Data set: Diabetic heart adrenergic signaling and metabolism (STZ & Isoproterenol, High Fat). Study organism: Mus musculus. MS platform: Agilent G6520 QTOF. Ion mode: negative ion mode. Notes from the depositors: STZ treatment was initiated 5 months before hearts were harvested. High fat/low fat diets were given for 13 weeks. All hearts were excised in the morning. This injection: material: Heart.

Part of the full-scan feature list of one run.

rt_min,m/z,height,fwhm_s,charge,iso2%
17.00,138.939,7.9e2,21,-,-
17.00,635.353,7.7e2,11,-,-
17.00,513.295,7.6e2,6,-,-
17.00,418.236,7.4e2,45,-,-
17.00,199.807,6.0e2,33,-,-
17.02,335.903,5.6e2,16,-,-
17.03,515.291,8.7e2,33,-,-
17.03,448.271,6.9e2,42,-,-
17.03,120.037,6.2e2,6,-,-
17.03,306.078,6.0e2,16,-,-
17.03,132.985,5.7e2,24,-,-
17.05,370.867,7.3e2,44,-,-
17.05,141.015,7.2e2,13,-,-
17.05,248.974,6.7e2,52,-,-
17.08,275.221,1.2e3,75,-,-
17.10,828.992,1.2e3,182,-,-
17.10,216.915,6.6e2,32,-,-
17.10,517.278,6.4e2,15,-,-
17.10,352.861,6.3e2,10,-,-
17.10,1040.035,5.8e2,41,-,-
17.12,515.281,7.5e2,9,-,-
17.12,419.263,6.6e2,12,-,-
17.12,235.926,6.3e2,9,-,-
17.12,607.375,5.6e2,41,-,-
17.13,365.233,5.8e2,5,-,-
17.15,263.005,8.6e2,14,-,-
17.15,470.256,7.7e2,59,-,-
17.15,174.987,7.3e2,15,-,-
17.15,475.297,6.5e2,9,-,-
17.16,476.334,1.0e3,12,-,-
17.16,432.263,5.9e2,8,-,-
17.18,274.052,1.0e3,31,-,-
17.18,299.823,8.8e2,11,-,-
17.18,270.898,8.0e2,10,-,-
17.18,445.281,7.3e2,6,-,-
17.18,444.241,7.1e2,38,-,-
17.20,304.171,6.5e2,46,-,-
17.21,299.820,1.0e3,33,-,-
17.21,673.362,7.2e2,20,-,-
17.23,617.347,9.4e2,70,-,-
